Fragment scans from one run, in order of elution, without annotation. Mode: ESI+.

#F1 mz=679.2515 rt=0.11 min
<peaks>
  337.1052 = 49%
  338.1086 = 11%
  365.1358 = 100%
  366.1396 = 24%
</peaks>

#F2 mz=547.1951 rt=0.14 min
<peaks>
  233.0797 = 15%
  337.1046 = 100%
  338.1091 = 20%
</peaks>

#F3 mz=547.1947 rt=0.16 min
<peaks>
  233.0775 = 13%
  337.1049 = 100%
  338.1085 = 20%
</peaks>

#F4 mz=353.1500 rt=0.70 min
<peaks>
  115.0070 = 9%
  131.0039 = 8%
  133.0183 = 14%
  151.0294 = 15%
  171.0343 = 11%
  173.0477 = 8%
  189.0446 = 24%
  191.0598 = 56%
  207.0539 = 38%
  209.0705 = 82%
  210.0739 = 10%
  219.0546 = 87%
  237.0661 = 100%
  238.0697 = 9%
</peaks>

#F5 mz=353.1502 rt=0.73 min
<peaks>
  105.0336 = 8%
  112.9896 = 8%
  115.0071 = 9%
  133.0190 = 9%
  151.0290 = 15%
  171.0344 = 9%
  173.0497 = 10%
  189.0448 = 26%
  191.0598 = 61%
  207.0556 = 27%
  209.0707 = 84%
  219.0554 = 100%
  237.0664 = 82%
  307.1472 = 8%
</peaks>

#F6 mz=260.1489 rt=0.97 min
<peaks>
  118.0481 = 19%
  125.0972 = 9%
  127.0528 = 12%
  144.0638 = 17%
  151.0713 = 6%
  162.0818 = 12%
  171.0878 = 100%
  173.0507 = 5%
  180.0924 = 54%
  181.0556 = 5%
  191.0605 = 5%
  199.0661 = 18%
  217.0768 = 41%
  235.0880 = 8%
</peaks>

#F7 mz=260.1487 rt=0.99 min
<peaks>
  118.0476 = 25%
  125.0979 = 9%
  127.0536 = 18%
  135.0602 = 5%
  144.0633 = 13%
  151.0713 = 7%
  162.0820 = 10%
  171.0877 = 100%
  173.0497 = 5%
  180.0928 = 53%
  199.0657 = 20%
  217.0772 = 48%
  218.0798 = 5%
  235.0877 = 11%
</peaks>

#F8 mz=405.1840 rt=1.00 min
<peaks>
  181.0550 = 6%
  199.0667 = 31%
  217.0771 = 100%
  218.0808 = 7%
  227.0611 = 6%
  235.0875 = 34%
  245.0721 = 67%
  246.0752 = 7%
  263.0826 = 36%
  341.1662 = 4%
</peaks>

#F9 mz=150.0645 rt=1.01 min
<peaks>
  77.0401 = 16%
  95.0499 = 21%
  105.0353 = 100%
  106.0396 = 8%
</peaks>

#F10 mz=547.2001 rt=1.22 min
<peaks>
  233.0806 = 14%
  337.1089 = 100%
  338.1115 = 26%
</peaks>

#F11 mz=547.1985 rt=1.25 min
<peaks>
  233.0814 = 15%
  337.1087 = 100%
  338.1134 = 23%
</peaks>

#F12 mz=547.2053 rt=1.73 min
<peaks>
  233.0823 = 14%
  337.1113 = 100%
  338.1136 = 19%
</peaks>

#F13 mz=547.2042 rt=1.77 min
<peaks>
  233.0832 = 11%
  337.1109 = 100%
  338.1154 = 21%
</peaks>

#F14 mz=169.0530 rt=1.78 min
<peaks>
  68.9993 = 13%
  84.9616 = 9%
  97.0269 = 4%
  111.0098 = 100%
  112.0137 = 5%
  124.0186 = 5%
  126.0342 = 27%
  127.0363 = 4%
  141.0575 = 33%
</peaks>

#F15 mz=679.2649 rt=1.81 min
<peaks>
  337.1111 = 50%
  338.1143 = 10%
  365.1427 = 100%
  366.1469 = 21%
</peaks>

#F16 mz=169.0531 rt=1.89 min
<peaks>
  68.9992 = 12%
  84.9611 = 8%
  111.0105 = 100%
  112.0142 = 6%
  124.0195 = 5%
  126.0326 = 27%
  141.0579 = 27%
  142.0614 = 5%
</peaks>

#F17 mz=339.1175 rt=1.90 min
<peaks>
  105.0358 = 39%
  149.0609 = 5%
  163.0791 = 24%
  197.0190 = 8%
  215.0255 = 9%
  285.0699 = 5%
  337.1119 = 100%
  339.1134 = 10%
</peaks>

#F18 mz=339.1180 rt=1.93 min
<peaks>
  105.0357 = 48%
  149.0627 = 7%
  150.9838 = 5%
  163.0785 = 28%
  197.0179 = 7%
  215.0253 = 8%
  233.0853 = 4%
  285.0707 = 4%
  337.1116 = 100%
</peaks>

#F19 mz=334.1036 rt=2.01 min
<peaks>
  105.0361 = 26%
  149.0632 = 100%
  150.0663 = 11%
</peaks>

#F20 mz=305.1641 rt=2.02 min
<peaks>
  94.0436 = 1%
  105.0352 = 1%
  122.0387 = 1%
  123.0440 = 1%
  137.0629 = 15%
  138.0654 = 2%
  150.9870 = 1%
  179.0063 = 1%
  181.0692 = 1%
  215.0289 = 2%
  239.0092 = 1%
  305.1647 = 100%
</peaks>

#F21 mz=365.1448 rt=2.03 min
<peaks>
  105.0357 = 14%
  106.0409 = 6%
  167.0758 = 8%
  181.0462 = 7%
  197.0195 = 9%
  207.0600 = 7%
  215.0266 = 11%
  233.0790 = 7%
  243.1005 = 8%
  251.0844 = 20%
  277.1051 = 15%
  285.0708 = 6%
  321.1316 = 9%
  365.1439 = 100%
</peaks>

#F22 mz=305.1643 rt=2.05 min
<peaks>
  94.0427 = 1%
  105.0360 = 2%
  122.0390 = 1%
  137.0624 = 17%
  138.0675 = 1%
  155.0414 = 1%
  215.0301 = 1%
  305.1643 = 100%
</peaks>

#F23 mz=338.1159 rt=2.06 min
<peaks>
  105.0362 = 47%
  179.0044 = 20%
  215.0289 = 42%
  338.1165 = 100%
</peaks>

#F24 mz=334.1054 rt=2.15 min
<peaks>
  105.0362 = 28%
  149.0635 = 100%
  150.0671 = 12%
</peaks>

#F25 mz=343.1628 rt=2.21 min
<peaks>
  105.0360 = 100%
  106.0403 = 9%
  125.0621 = 8%
  153.0592 = 35%
  154.0676 = 10%
  163.0797 = 94%
  164.0826 = 12%
  181.0540 = 4%
  185.0858 = 32%
</peaks>

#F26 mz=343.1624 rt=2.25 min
<peaks>
  105.0364 = 100%
  106.0401 = 5%
  125.0623 = 7%
  153.0586 = 25%
  154.0668 = 13%
  163.0795 = 95%
  164.0813 = 7%
  170.0634 = 6%
  185.0857 = 35%
</peaks>

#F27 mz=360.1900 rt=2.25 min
<peaks>
  105.0363 = 91%
  106.0396 = 6%
  149.0615 = 7%
  163.0794 = 100%
  164.0829 = 10%
  181.0534 = 20%
  185.0855 = 7%
  285.0758 = 6%
</peaks>

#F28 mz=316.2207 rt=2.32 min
<peaks>
  102.0943 = 21%
  105.0368 = 47%
  106.0401 = 4%
  123.1198 = 5%
  149.0639 = 100%
  150.0674 = 9%
</peaks>

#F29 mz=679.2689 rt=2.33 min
<peaks>
  337.1133 = 54%
  338.1170 = 11%
  365.1458 = 100%
  366.1489 = 21%
</peaks>

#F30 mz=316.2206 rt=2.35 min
<peaks>
  102.0943 = 23%
  105.0368 = 38%
  123.1199 = 8%
  149.0640 = 100%
  150.0674 = 10%
  316.2200 = 4%
</peaks>

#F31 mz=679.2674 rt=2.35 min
<peaks>
  337.1145 = 50%
  338.1173 = 10%
  365.1458 = 100%
  366.1506 = 23%
</peaks>

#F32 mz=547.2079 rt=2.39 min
<peaks>
  233.0845 = 15%
  337.1140 = 100%
  338.1174 = 21%
</peaks>

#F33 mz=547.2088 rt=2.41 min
<peaks>
  233.0853 = 16%
  337.1148 = 100%
  338.1188 = 21%
</peaks>

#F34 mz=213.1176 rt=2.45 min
<peaks>
  77.0413 = 10%
  95.0516 = 13%
  105.0372 = 100%
  105.0724 = 7%
  106.0406 = 13%
  107.0519 = 8%
  149.0639 = 47%
  150.0670 = 7%
  167.0758 = 21%
</peaks>

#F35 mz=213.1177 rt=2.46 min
<peaks>
  77.0413 = 5%
  95.0519 = 14%
  105.0370 = 100%
  106.0409 = 10%
  107.0529 = 7%
  149.0641 = 35%
  167.0746 = 18%
</peaks>

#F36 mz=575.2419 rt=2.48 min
<peaks>
  185.0863 = 13%
  233.0871 = 13%
  261.1165 = 27%
  262.1212 = 7%
  278.0933 = 4%
  285.0729 = 5%
  287.0685 = 4%
  337.1149 = 71%
  338.1191 = 13%
  365.1468 = 100%
  366.1513 = 25%
</peaks>

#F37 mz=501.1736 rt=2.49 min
<peaks>
  153.0592 = 5%
  154.0679 = 2%
  185.0866 = 17%
  186.0905 = 2%
  201.0123 = 2%
  219.0255 = 2%
  232.0692 = 2%
  259.0734 = 4%
  268.0814 = 3%
  313.0667 = 2%
  317.0896 = 3%
  403.1023 = 3%
  471.1199 = 2%
  501.1732 = 100%
</peaks>

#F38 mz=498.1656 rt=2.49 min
<peaks>
  115.0421 = 5%
  133.0531 = 4%
  153.0595 = 16%
  154.0670 = 7%
  170.0624 = 8%
  185.0869 = 100%
  186.0903 = 6%
  194.0631 = 5%
  197.0863 = 6%
  209.0871 = 9%
  227.0990 = 7%
  268.0783 = 5%
  403.1028 = 6%
</peaks>

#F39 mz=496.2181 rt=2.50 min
<peaks>
  133.0537 = 5%
  153.0596 = 18%
  154.0673 = 8%
  167.0742 = 5%
  170.0631 = 6%
  185.0866 = 100%
  186.0910 = 10%
  197.0866 = 5%
  209.0883 = 10%
  227.0979 = 8%
  259.0724 = 5%
  268.0791 = 5%
</peaks>

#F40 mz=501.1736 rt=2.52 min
<peaks>
  153.0603 = 4%
  154.0670 = 2%
  170.0626 = 2%
  177.0130 = 2%
  185.0863 = 19%
  186.0902 = 2%
  219.0256 = 2%
  223.0623 = 2%
  237.0340 = 2%
  259.0757 = 3%
  268.0806 = 3%
  317.0921 = 3%
  403.1028 = 4%
  501.1734 = 100%
</peaks>

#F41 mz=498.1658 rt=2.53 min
<peaks>
  133.0535 = 5%
  153.0597 = 20%
  154.0667 = 6%
  167.0756 = 5%
  170.0632 = 6%
  185.0866 = 100%
  186.0907 = 10%
  194.0636 = 5%
  197.0865 = 7%
  209.0873 = 9%
  227.1000 = 8%
  268.0789 = 6%
  281.1105 = 5%
  403.1027 = 5%
</peaks>

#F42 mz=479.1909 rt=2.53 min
<peaks>
  153.0591 = 29%
  167.0754 = 51%
  178.0672 = 30%
  182.0635 = 18%
  185.0868 = 92%
  194.0633 = 81%
  195.0690 = 24%
  197.0868 = 100%
  209.0870 = 96%
  227.0992 = 73%
  251.1001 = 27%
  251.1344 = 17%
  263.0990 = 30%
  281.1104 = 34%
</peaks>

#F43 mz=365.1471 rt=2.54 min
<peaks>
  105.0395 = 5%
  116.9861 = 5%
  153.0600 = 6%
  163.0343 = 6%
  185.0884 = 10%
  215.0309 = 8%
  267.0722 = 6%
  285.0730 = 9%
  347.1784 = 48%
  348.1866 = 8%
  349.1870 = 5%
  363.1735 = 27%
  365.1467 = 100%
</peaks>

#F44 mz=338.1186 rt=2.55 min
<peaks>
  105.0371 = 40%
  123.0484 = 17%
  149.0658 = 28%
  215.0266 = 35%
  338.1188 = 100%
</peaks>

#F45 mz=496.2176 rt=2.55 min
<peaks>
  133.0547 = 9%
  153.0585 = 18%
  167.0745 = 8%
  181.0923 = 8%
  185.0857 = 100%
  186.0874 = 8%
  194.0621 = 8%
  197.0876 = 14%
  209.0857 = 6%
  215.0341 = 7%
  259.0784 = 6%
  283.1597 = 19%
  285.0752 = 19%
  337.1146 = 18%
</peaks>

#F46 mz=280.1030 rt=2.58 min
<peaks>
  92.0529 = 34%
  93.0577 = 4%
  95.0639 = 4%
  108.0479 = 56%
  110.0638 = 6%
  122.0752 = 7%
  124.0910 = 100%
  125.0932 = 8%
  156.0165 = 50%
  157.0197 = 4%
  186.0396 = 13%
  204.0504 = 66%
  205.0529 = 7%
  213.1203 = 20%
</peaks>

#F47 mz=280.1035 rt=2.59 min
<peaks>
  92.0530 = 38%
  95.0640 = 5%
  108.0481 = 62%
  109.0515 = 5%
  110.0637 = 6%
  122.0751 = 8%
  124.0913 = 100%
  125.0937 = 8%
  156.0170 = 46%
  157.0198 = 5%
  186.0395 = 13%
  204.0509 = 60%
  205.0534 = 6%
  213.1210 = 20%
</peaks>

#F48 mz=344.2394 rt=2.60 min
<peaks>
  89.0629 = 91%
  105.0373 = 100%
  106.0421 = 11%
  133.0902 = 79%
  134.0963 = 4%
  163.0810 = 99%
  164.0831 = 10%
  177.1170 = 23%
  283.1827 = 8%
  327.2133 = 12%
  328.2233 = 5%
</peaks>

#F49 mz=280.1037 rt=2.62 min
<peaks>
  92.0531 = 36%
  95.0642 = 5%
  108.0483 = 59%
  109.0516 = 5%
  110.0639 = 6%
  122.0757 = 8%
  124.0913 = 100%
  125.0771 = 4%
  125.0939 = 9%
  156.0171 = 46%
  186.0397 = 12%
  204.0509 = 58%
  205.0540 = 5%
  213.1209 = 19%
</peaks>

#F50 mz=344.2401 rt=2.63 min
<peaks>
  89.0635 = 75%
  90.0672 = 4%
  105.0372 = 87%
  106.0402 = 9%
  133.0909 = 57%
  163.0813 = 100%
  164.0842 = 13%
  177.1176 = 18%
  239.1599 = 4%
  327.2137 = 9%
</peaks>

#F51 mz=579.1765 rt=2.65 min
<peaks>
  267.1639 = 4%
  301.0831 = 100%
  302.0869 = 17%
  303.0810 = 4%
  337.1156 = 17%
  338.1165 = 5%
  365.1487 = 7%
  366.1526 = 4%
</peaks>

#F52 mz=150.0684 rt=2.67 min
<peaks>
  77.0420 = 23%
  95.0526 = 37%
  105.0377 = 100%
  106.0456 = 5%
</peaks>

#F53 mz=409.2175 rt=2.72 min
<peaks>
  149.0664 = 4%
  391.1479 = 4%
  391.2065 = 88%
  392.2084 = 16%
  407.2032 = 17%
  409.2152 = 100%
</peaks>

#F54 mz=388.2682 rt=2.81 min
<peaks>
  87.0472 = 4%
  89.0632 = 93%
  105.0379 = 9%
  107.0755 = 6%
  133.0901 = 100%
  134.0953 = 5%
  177.1184 = 37%
  221.1479 = 7%
  283.1807 = 4%
  371.2412 = 16%
</peaks>

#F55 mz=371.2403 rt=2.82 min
<peaks>
  84.9633 = 15%
  89.0636 = 100%
  90.0696 = 5%
  105.0378 = 9%
  133.0902 = 75%
  149.0654 = 13%
  177.1178 = 15%
  187.0325 = 20%
  197.0182 = 5%
  205.0473 = 7%
  209.0513 = 5%
  227.0646 = 11%
  245.0766 = 11%
  285.0750 = 8%
</peaks>

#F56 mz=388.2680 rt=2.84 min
<peaks>
  89.0633 = 100%
  107.0732 = 4%
  133.0909 = 99%
  134.0950 = 6%
  177.1189 = 28%
  371.2397 = 11%
</peaks>

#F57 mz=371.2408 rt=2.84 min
<peaks>
  87.0477 = 8%
  89.0630 = 100%
  99.0480 = 5%
  105.0373 = 7%
  107.0736 = 6%
  133.0903 = 63%
  149.0638 = 13%
  167.0723 = 5%
  169.0244 = 7%
  177.1179 = 17%
  187.0342 = 10%
  197.0199 = 5%
  215.0320 = 11%
  227.0687 = 9%
</peaks>

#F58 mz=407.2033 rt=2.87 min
<peaks>
  105.0378 = 11%
  149.0673 = 21%
  153.0656 = 4%
  167.0777 = 4%
  181.0567 = 6%
  187.0805 = 6%
  215.0339 = 5%
  249.1221 = 52%
  250.1199 = 6%
  349.1935 = 32%
  350.1970 = 6%
  407.2034 = 100%
</peaks>

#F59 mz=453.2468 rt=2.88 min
<peaks>
  105.0377 = 4%
  149.0649 = 5%
  181.0562 = 5%
  283.0400 = 3%
  435.2362 = 74%
  436.2369 = 11%
  437.2432 = 4%
  451.2309 = 16%
  453.2473 = 100%
</peaks>

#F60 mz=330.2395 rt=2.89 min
<peaks>
  105.0375 = 27%
  116.1113 = 22%
  123.1218 = 7%
  149.0652 = 100%
  150.0684 = 5%
</peaks>

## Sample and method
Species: Homo sapiens
Instrument: maXis
Study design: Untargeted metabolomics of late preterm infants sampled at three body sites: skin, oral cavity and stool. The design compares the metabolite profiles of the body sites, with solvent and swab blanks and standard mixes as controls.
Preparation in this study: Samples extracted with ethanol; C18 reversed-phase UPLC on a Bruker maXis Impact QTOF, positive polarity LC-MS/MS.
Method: C18 RP-UPLC maXis Impact positive mode
Clinical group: healthy late preterm infant
Material: oral cavity swab
Repository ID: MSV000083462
